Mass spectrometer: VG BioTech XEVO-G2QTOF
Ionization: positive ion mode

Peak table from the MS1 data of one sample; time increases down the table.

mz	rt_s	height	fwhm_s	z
335.256	527	6.2e2	2	-
331.170	527	5.9e2	1	-
458.272	528	5.4e2	3	-
184.985	528	4.3e2	2	-
458.260	528	7.6e2	1	-
139.985	528	4.2e2	1	-
349.132	528	5.7e2	1	-
655.418	528	4.2e2	1	-
257.189	529	1.1e3	1	-
458.265	529	1.1e3	3	-
452.233	529	4.3e2	1	-
158.961	529	4.3e2	7	-
277.210	529	6.5e2	1	-
112.020	529	4.0e2	1	-
277.213	529	4.8e2	0	-
184.984	530	4.4e2	3	-
477.283	530	1.0e3	3	-
184.073	531	4.7e2	3	-
90.509	532	3.9e2	1	-
521.336	532	4.2e2	1	-
412.210	532	8.4e2	2	-
277.218	533	3.9e2	1	-
452.233	533	7.0e2	1	-
493.272	533	5.0e2	4	-
476.281	533	1.1e3	1	-
349.238	533	3.9e2	2	-
116.071	534	4.1e2	1	-
412.216	534	4.8e2	1	-
158.961	535	3.9e2	1	-
275.199	535	9.0e2	4	-
520.335	535	6.4e2	1	-
629.402	535	5.4e2	1	-
277.214	535	4.4e2	1	-
293.211	536	4.6e2	2	-
275.203	537	1.0e3	3	-
90.507	537	4.5e2	2	-
351.255	538	4.2e2	1	-
275.199	539	6.6e2	2	-
158.960	539	4.3e2	1	-
184.985	539	5.4e2	1	-
351.251	539	4.7e2	1	-
581.409	539	4.1e2	1	-
629.407	539	4.0e2	2	1
223.068	540	4.0e2	1	-
581.419	540	5.9e2	2	-
581.411	541	6.4e2	1	1
223.066	541	4.0e2	2	-
112.018	541	9.4e2	2	-
278.219	543	7.9e2	2	-
184.986	544	4.7e2	4	-
278.218	544	9.7e2	1	1
293.211	544	3.9e2	2	1
497.226	545	7.4e2	1	-
775.460	545	8.0e2	2	1
498.215	545	4.8e2	0	-
615.422	546	4.4e2	1	-
351.246	546	3.9e2	1	-
90.507	546	4.0e2	2	-
366.338	546	4.7e2	2	-
614.399	547	6.1e2	2	-
335.257	547	4.1e2	3	-
112.018	547	8.6e2	1	-
775.465	548	8.2e2	2	-
293.210	548	4.4e2	2	-
135.117	548	7.7e2	1	-
149.134	548	4.9e2	2	-
614.412	549	1.0e3	1	1
641.458	549	4.8e2	1	-
407.218	549	4.3e2	2	-
259.207	549	7.3e2	3	-
135.117	550	4.0e2	2	-
423.276	550	1.0e3	4	-
423.264	551	5.0e2	0	-
641.437	551	4.6e2	3	-
110.020	551	4.5e2	1	-
423.270	552	8.0e2	2	-
278.218	552	4.6e2	1	-
494.324	552	5.7e2	2	-
494.333	552	5.3e2	1	-
479.291	553	4.9e2	1	-
184.985	553	4.5e2	2	-
158.962	554	4.9e2	1	-
351.249	554	4.7e2	1	-
277.221	554	6.0e2	1	-
520.354	554	5.5e2	1	-
641.442	555	4.4e2	4	-
351.249	555	4.9e2	1	-
110.022	555	4.5e2	1	-
110.019	556	4.2e2	1	-
184.077	556	5.9e2	1	-
112.018	556	8.8e2	4	-
479.299	556	7.4e2	3	-
351.252	556	5.7e2	1	-
522.348	556	4.3e2	1	-
184.073	557	5.7e2	2	-
337.263	557	4.2e2	1	-
641.438	557	5.4e2	1	-
338.277	558	4.2e2	1	-
641.429	558	4.1e2	0	-
641.437	559	4.4e2	2	-
